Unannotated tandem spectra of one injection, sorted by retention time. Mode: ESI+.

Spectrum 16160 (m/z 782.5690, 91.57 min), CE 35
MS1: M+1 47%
Peak m/z	262.0494	442.9789	500.3292	502.5106	520.3151	599.0905	641.5616	723.7532	764.8870	765.5750
Relative intensity	100	75	50	35	47	19	93	29	21	20

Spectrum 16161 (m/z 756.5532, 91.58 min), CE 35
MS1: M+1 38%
Peak m/z	478.1874	496.5488	519.0790	565.8512	615.3642	666.1257	667.0316	703.8379	721.7886	739.4634
Relative intensity	12	100	26	45	15	10	11	21	38	46

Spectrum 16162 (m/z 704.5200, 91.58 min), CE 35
Peak m/z	476.2316	563.6006	633.7243	685.5334	686.4565
Relative intensity	6	11	5	100	21

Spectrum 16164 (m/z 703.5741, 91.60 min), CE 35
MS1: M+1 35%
Peak m/z	365.3787	397.6526	520.7319	577.5286	626.5193	685.3791
Relative intensity	2	2	3	6	13	100

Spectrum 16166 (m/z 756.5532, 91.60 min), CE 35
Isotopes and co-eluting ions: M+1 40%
Peak m/z	355.8328	419.4246	443.2570	455.2238	500.2120	521.0010	604.8839	614.5797	615.6365	739.4245
Relative intensity	23	58	28	29	23	23	29	100	35	79

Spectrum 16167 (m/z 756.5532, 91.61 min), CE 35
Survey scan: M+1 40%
Peak m/z	478.2682	479.4273	487.6865	500.3450	545.4698	665.5364	725.3510	738.7828	739.6314	748.7598
Relative intensity	69	56	45	96	51	48	70	66	100	41

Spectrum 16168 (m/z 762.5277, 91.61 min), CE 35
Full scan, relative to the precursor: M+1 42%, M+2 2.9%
Peak m/z	235.8317	311.0840	337.3577	408.0946	524.2568	569.3737	577.5402	592.2621	689.5253	745.2703
Relative intensity	3	2	3	3	6	5	100	4	4	33

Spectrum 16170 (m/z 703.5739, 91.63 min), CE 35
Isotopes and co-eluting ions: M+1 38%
Peak m/z	364.3792	365.2490	392.1279	549.0225	626.3847	639.5480	640.7303	685.5201
Relative intensity	10	2	2	3	11	2	3	100

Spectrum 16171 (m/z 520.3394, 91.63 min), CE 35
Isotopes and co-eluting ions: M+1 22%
Peak m/z	183.9803	502.3950
Relative intensity	17	100

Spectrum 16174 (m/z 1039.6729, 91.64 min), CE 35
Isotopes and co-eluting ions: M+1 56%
Peak m/z	502.5071	520.3763	521.7930	534.4432	623.2401
Relative intensity	34	100	3	6	10

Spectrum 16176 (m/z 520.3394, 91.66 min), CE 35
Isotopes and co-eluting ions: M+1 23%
Peak m/z	184.0516	502.4258
Relative intensity	17	100

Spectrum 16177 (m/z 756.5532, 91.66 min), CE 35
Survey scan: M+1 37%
Peak m/z	256.1656	262.0932	475.1959	478.3235	496.4538	500.6675	614.6221	615.4604	666.9627	738.5031
Relative intensity	17	35	46	34	23	17	100	41	16	40

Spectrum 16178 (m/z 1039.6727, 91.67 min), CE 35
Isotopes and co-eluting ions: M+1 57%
Peak m/z	502.5009	520.4313	534.3976	619.9634	623.2227	623.8663	727.6664
Relative intensity	38	100	4	2	12	5	2

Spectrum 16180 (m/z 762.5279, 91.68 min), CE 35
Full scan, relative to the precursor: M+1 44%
Peak m/z	542.1491	577.5986	745.3117
Relative intensity	2	100	7

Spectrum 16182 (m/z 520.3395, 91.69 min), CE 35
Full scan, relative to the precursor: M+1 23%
Peak m/z	184.0578	502.4946
Relative intensity	16	100

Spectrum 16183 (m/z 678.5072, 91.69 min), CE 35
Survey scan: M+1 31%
Peak m/z	402.1024	421.3124	422.2451	481.4186	496.3484	506.3130	519.7005	539.6730	659.5692	660.3746
Relative intensity	28	26	100	26	42	43	25	26	90	99

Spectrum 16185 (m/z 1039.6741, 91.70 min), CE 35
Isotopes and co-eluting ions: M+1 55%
Peak m/z	502.4738	520.4020	534.2252	623.2660	878.6460
Relative intensity	37	100	6	15	2

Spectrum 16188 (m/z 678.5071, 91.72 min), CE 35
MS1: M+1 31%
Peak m/z	267.0950	337.6603	359.2162	365.4184	440.3605	459.6982	479.8889	493.4206	624.1508	660.5975
Relative intensity	20	19	41	30	20	21	27	21	23	100

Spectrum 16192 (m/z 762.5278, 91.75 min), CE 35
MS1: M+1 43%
Peak m/z	426.1544	505.4911	577.5829	606.6887	641.1697	698.6816	701.6511	703.8206	743.7108	745.2028
Relative intensity	4	3	100	4	6	5	3	3	4	22

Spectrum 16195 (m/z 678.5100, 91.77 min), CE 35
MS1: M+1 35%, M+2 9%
Peak m/z	287.2036	336.0931	339.4091	516.5523	593.7304	627.8854	642.0674	659.6771	660.9313	661.5581
Relative intensity	13	17	13	13	17	12	11	23	100	31

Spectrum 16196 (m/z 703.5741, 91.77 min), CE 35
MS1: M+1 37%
Peak m/z	443.2670	509.4272	563.4736	564.4803	615.7396	627.6600	669.7279	675.2054	686.5215	687.5627
Relative intensity	8	8	27	26	12	13	8	8	67	100

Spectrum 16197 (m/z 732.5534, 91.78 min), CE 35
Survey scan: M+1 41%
Peak m/z	577.5604	591.5250
Relative intensity	5	100

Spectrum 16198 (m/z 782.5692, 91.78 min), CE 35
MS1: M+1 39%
Peak m/z	358.2294	503.2227	504.2390	521.6020	577.7853	642.3918	725.5325	744.9529	763.5052	765.4240
Relative intensity	36	44	70	89	39	52	78	38	50	100

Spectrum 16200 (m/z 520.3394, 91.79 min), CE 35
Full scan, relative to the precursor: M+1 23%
Peak m/z	184.0749	502.3893	503.4335
Relative intensity	17	100	33

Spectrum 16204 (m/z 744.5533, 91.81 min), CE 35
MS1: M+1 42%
Peak m/z	603.4292	604.6070	728.0897
Relative intensity	6	100	2

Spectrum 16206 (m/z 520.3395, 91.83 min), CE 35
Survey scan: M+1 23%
Peak m/z	183.9920	502.4349	503.5133
Relative intensity	19	100	37

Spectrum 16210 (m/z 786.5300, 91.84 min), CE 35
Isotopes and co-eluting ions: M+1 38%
Peak m/z	524.1676	600.9783	601.6171	644.6336	688.5338
Relative intensity	3	9	100	2	4

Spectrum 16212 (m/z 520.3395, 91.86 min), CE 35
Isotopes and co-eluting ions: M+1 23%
Peak m/z	184.0139	502.4458	503.4918
Relative intensity	19	100	38

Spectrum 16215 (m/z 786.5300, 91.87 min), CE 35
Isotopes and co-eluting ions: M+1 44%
Peak m/z	415.0203	601.4939	607.5129	768.6080
Relative intensity	3	100	3	3

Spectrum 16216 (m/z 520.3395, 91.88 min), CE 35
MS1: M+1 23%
Peak m/z	183.9764	185.1579	186.2032	384.9504	502.5084	503.5732	504.4854	505.2746
Relative intensity	11	5	2	2	4	17	100	22

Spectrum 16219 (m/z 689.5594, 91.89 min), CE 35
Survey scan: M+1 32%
Peak m/z	203.0649	394.0573	433.5215	449.7426	495.2462	497.5582	568.1665	641.7104	671.4850	672.1674
Relative intensity	3	11	4	3	4	3	5	6	100	3

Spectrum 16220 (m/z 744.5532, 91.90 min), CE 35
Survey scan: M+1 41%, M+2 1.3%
Peak m/z	603.5078
Relative intensity	100

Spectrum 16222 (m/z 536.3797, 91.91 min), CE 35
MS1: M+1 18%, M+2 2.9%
Peak m/z	357.1202	385.1917	399.0350	408.3436	445.8560	486.5023	501.4028	505.1227	511.9037	518.3898
Relative intensity	34	18	8	4	5	4	21	100	3	41

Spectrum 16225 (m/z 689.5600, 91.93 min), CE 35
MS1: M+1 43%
Peak m/z	333.3786	376.1672	422.3852	433.4412	506.2307	541.2109	564.0579	608.1035	612.4593	671.4853
Relative intensity	4	8	3	4	3	4	2	3	5	100

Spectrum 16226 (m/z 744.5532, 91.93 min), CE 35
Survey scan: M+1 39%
Peak m/z	603.6252
Relative intensity	100

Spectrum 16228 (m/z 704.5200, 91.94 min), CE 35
Peak m/z	364.4078	539.7537	563.4769	578.4747	595.3109	619.7313	626.4837	644.1637	685.5352	686.5988
Relative intensity	4	3	13	5	3	5	5	5	100	27

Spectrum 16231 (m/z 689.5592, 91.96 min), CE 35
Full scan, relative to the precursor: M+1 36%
Peak m/z	343.2967	389.2091	432.8878	473.1046	491.5837	567.4178	569.4564	611.9706	670.9276	671.5489
Relative intensity	4	4	11	3	6	3	3	6	12	100

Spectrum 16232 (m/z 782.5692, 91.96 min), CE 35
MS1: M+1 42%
Peak m/z	229.2750	262.1508	309.1556	500.4523	502.3700	520.4299	522.2111	652.5923	702.1559	708.7114
Relative intensity	84	65	30	83	62	100	70	30	60	37

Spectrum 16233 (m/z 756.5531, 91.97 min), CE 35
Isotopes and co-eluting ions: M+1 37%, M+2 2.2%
Peak m/z	262.2771	337.2485	439.0547	441.4746	500.6573	572.6081	595.5124	629.4579	733.2263	739.3366
Relative intensity	29	56	34	31	31	45	25	28	29	100

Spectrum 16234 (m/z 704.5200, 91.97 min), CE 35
Peak m/z	339.7833	390.0638	502.9023	521.0416	563.5309	626.7877	636.6409	685.5778	686.5445
Relative intensity	3	2	6	2	19	4	2	100	25

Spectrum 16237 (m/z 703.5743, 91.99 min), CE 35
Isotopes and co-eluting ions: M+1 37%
Peak m/z	465.2520	521.6678	563.3319	625.8647	626.4995	647.8680	651.4648	667.6948	685.5142	686.6745
Relative intensity	6	9	15	7	4	5	9	5	100	65

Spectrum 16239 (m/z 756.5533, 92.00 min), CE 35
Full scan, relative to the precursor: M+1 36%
Peak m/z	462.5474	478.3869	496.4502	565.3812	574.5862	611.4706	615.8564	670.2215	728.6865	739.4651
Relative intensity	23	33	23	23	27	23	26	33	53	100

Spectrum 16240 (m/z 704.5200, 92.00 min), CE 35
Peak m/z	391.2105	563.5264	578.7907	627.2794	669.7431	685.4759	686.4124
Relative intensity	3	8	4	4	3	100	28

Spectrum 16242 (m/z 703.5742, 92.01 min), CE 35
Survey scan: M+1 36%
Peak m/z	339.4081	364.3590	531.5468	626.5696	666.8860	684.7940	685.5635
Relative intensity	2	10	4	3	3	8	100

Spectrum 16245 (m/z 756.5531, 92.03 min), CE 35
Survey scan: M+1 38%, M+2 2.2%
Peak m/z	476.5820	497.4872	615.3817	627.4476	721.7250
Relative intensity	100	46	70	29	91

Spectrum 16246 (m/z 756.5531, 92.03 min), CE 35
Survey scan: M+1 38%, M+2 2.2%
Peak m/z	337.2721	496.6627	574.9886	603.5984	605.3748	617.5236	741.5520
Relative intensity	6	4	3	100	3	89	8

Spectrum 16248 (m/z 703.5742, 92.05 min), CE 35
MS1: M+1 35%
Peak m/z	364.2765	365.4128	393.3022	541.6519	557.6571	561.8686	577.6393	626.3126	656.7398	685.5464
Relative intensity	7	4	4	4	4	5	5	8	3	100

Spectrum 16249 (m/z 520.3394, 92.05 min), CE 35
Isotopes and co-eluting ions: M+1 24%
Peak m/z	184.0214	502.4197
Relative intensity	15	100

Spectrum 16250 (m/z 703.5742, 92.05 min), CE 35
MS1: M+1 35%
Peak m/z	365.1747	422.2149	563.5729	568.3226	610.0582	626.4534	685.5011	686.5544
Relative intensity	2	2	15	2	2	6	100	37

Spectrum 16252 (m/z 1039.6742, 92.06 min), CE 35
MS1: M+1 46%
Peak m/z	502.4648	520.4432	534.4906	623.4011	980.3552
Relative intensity	38	100	5	12	2

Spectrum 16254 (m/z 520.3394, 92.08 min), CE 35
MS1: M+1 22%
Peak m/z	184.0977	502.4247
Relative intensity	19	100

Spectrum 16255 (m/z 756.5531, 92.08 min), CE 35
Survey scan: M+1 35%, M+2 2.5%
Peak m/z	478.6572	518.2816	614.5642	615.5580	640.8915	662.6411	714.6409	733.7390	737.3293	737.9347
Relative intensity	13	30	100	46	21	13	13	11	16	14

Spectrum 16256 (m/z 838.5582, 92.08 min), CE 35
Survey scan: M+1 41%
Peak m/z	600.5203	653.6053	758.0424	820.1078
Relative intensity	2	100	5	2

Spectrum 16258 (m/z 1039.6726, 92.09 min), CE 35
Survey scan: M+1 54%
Peak m/z	502.5643	520.4490	534.3687	623.3308	980.5659	987.4352
Relative intensity	45	100	4	17	2	2

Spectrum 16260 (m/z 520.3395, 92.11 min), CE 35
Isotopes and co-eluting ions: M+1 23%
Peak m/z	184.0608	502.4533
Relative intensity	16	100

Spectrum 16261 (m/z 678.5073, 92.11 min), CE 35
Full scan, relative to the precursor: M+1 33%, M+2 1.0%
Peak m/z	366.2988	422.3311	468.4520	496.2399	542.2546	636.9172	642.4616	659.8849	660.5400	662.0333
Relative intensity	16	50	27	40	15	29	33	32	100	23

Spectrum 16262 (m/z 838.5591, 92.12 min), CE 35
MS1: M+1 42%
Peak m/z	369.4086	653.0333	653.6741	740.8624	820.3298
Relative intensity	4	10	100	4	4

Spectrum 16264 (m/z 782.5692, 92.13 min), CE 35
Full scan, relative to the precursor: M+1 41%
Peak m/z	262.0261	263.2925	351.9230	372.8362	459.3335	504.3365	522.2784	604.3453	615.5940	765.5325
Relative intensity	34	100	17	50	22	41	20	46	18	58

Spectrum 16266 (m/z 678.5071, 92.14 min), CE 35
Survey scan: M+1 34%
Peak m/z	359.9710	422.3206	478.3926	496.3070	516.5289	521.7665	574.6104	649.0317	659.4944	660.5202
Relative intensity	31	41	21	43	22	46	41	36	100	67

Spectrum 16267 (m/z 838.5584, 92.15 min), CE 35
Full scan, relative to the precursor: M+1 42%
Peak m/z	653.5342	740.5892	820.4323
Relative intensity	100	6	2

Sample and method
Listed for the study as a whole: food metagenome, blank sample
Acquired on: LTQ-FT (Thermo Fisher Scientific)
This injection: food: Bread; organism: food metagenome
Study: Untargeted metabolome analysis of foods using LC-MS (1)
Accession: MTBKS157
